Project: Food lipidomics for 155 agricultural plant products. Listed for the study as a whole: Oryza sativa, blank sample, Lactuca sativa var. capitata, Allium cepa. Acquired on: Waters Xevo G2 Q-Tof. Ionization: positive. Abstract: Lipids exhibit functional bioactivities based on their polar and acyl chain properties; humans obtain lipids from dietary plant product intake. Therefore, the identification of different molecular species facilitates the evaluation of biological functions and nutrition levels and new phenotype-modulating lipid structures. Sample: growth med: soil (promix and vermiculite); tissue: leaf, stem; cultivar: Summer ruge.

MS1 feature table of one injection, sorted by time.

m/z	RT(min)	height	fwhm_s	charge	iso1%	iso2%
715.509	9.07	5.0e2	5	-	-	-
167.035	9.07	3.9e2	6	-	-	-
829.713	9.07	3.6e2	2	-	-	-
537.434	9.07	3.2e2	2	-	-	-
893.542	9.07	6.2e2	2	-	-	-
894.537	9.07	5.7e2	8	-	-	-
169.132	9.07	4.3e2	4	-	-	-
872.568	9.08	9.7e2	4	-	-	-
758.560	9.08	7.1e2	6	-	-	-
673.472	9.08	3.5e2	3	-	-	-
536.432	9.08	9.3e2	3	-	-	-
995.871	9.09	6.7e2	4	1	59	-
129.103	9.09	4.5e2	1	-	-	-
695.470	9.09	3.8e2	2	-	-	-
979.868	9.09	3.4e2	3	-	-	-
664.693	9.09	3.1e2	6	-	-	-
661.666	9.09	1.3e3	4	-	-	-
149.933	9.09	8.6e2	2	-	-	-
537.443	9.09	6.2e2	2	-	-	-
994.877	9.09	5.8e2	2	-	-	-
697.476	9.09	4.7e2	4	-	-	-
647.658	9.09	4.4e2	3	-	-	-
691.504	9.09	3.9e2	5	-	-	-
643.644	9.09	3.4e2	2	-	-	-
1307.903	9.10	4.9e2	4	-	-	-
695.450	9.10	5.1e2	2	1	51	-
139.121	9.10	3.4e2	5	-	-	-
644.643	9.10	3.2e2	2	-	-	-
190.961	9.10	7.9e2	2	-	-	-
662.666	9.10	4.4e2	2	-	-	-
1020.865	9.11	5.6e2	3	-	-	-
664.676	9.11	3.9e2	2	-	-	-
970.871	9.11	3.4e2	2	-	-	-
395.361	9.11	3.3e2	3	-	-	-
391.286	9.12	1.4e3	2	-	-	-
397.374	9.12	6.3e2	2	-	-	-
871.802	9.12	5.2e2	1	-	-	-
279.154	9.12	3.2e2	2	-	-	-
169.136	9.12	7.8e2	6	-	-	-
111.088	9.12	4.2e2	2	-	-	-
643.632	9.12	3.9e2	3	-	-	-
427.382	9.13	3.7e2	3	-	-	-
147.929	9.13	1.1e3	2	-	-	-
929.824	9.13	1.1e3	4	-	-	-
692.518	9.13	3.8e2	3	-	-	-
1250.074	9.13	3.7e2	2	-	-	-
870.833	9.13	3.5e2	2	-	-	-
980.842	9.14	1.0e3	2	-	-	-
537.433	9.14	5.0e2	2	-	-	-
893.528	9.14	4.9e2	2	-	-	-
715.516	9.14	4.7e2	8	-	-	-
930.848	9.14	3.7e2	3	-	-	-
1006.850	9.14	3.3e2	3	-	-	-
536.439	9.14	9.5e2	5	-	-	-
870.812	9.14	7.8e2	5	-	-	-
869.806	9.14	6.1e2	5	-	-	-
782.562	9.14	6.0e2	7	-	-	-
1068.729	9.14	5.0e2	7	-	-	-
833.722	9.14	3.4e2	2	-	-	-
780.539	9.14	3.2e2	4	-	-	-
199.168	9.14	3.2e2	2	-	-	-
712.482	9.14	8.2e2	2	1	58	-
661.656	9.14	4.8e2	2	-	-	-
167.032	9.14	3.6e2	5	-	-	-
648.672	9.14	3.6e2	2	-	-	-
391.282	9.15	1.3e3	9	-	-	-
1049.911	9.15	5.9e2	2	-	-	-
756.560	9.15	5.0e2	2	-	-	-
575.497	9.15	3.9e2	3	-	-	-
758.569	9.15	3.7e2	4	-	-	-
170.129	9.15	1.2e3	3	-	-	-
833.738	9.15	3.9e2	4	-	-	-
1067.731	9.16	7.7e2	4	-	-	-
759.562	9.16	7.1e2	2	-	-	-
981.880	9.16	5.2e2	2	-	-	-
1048.918	9.16	4.5e2	2	-	-	-
1108.957	9.16	3.9e2	4	-	-	-
1094.931	9.16	3.8e2	2	-	-	-
872.565	9.16	9.5e2	2	-	-	-
188.956	9.16	6.3e2	4	-	-	-
692.644	9.16	6.3e2	2	-	-	-
1070.734	9.16	6.1e2	4	-	-	-
928.840	9.17	9.1e2	4	-	-	-
848.727	9.17	8.3e2	4	-	-	-
784.568	9.17	4.4e2	1	-	-	-
716.508	9.17	3.5e2	2	-	-	-
689.481	9.17	3.2e2	3	-	-	-
854.797	9.18	1.2e3	5	1	43	-
1021.914	9.19	7.7e2	6	-	-	-
171.147	9.19	4.2e2	4	-	-	-
429.380	9.19	3.2e2	4	-	-	-
848.744	9.19	1.0e3	7	-	-	-
1109.934	9.19	5.5e2	4	-	-	-
872.600	9.20	7.4e2	4	-	-	-
1109.903	9.20	6.0e2	2	-	-	-
429.360	9.20	5.2e2	6	-	-	-
1081.718	9.21	1.2e3	6	1	75	-
695.459	9.21	1.0e3	7	-	-	-
721.743	9.21	9.0e2	6	1	55	-
738.770	9.21	7.5e2	7	1	61	-
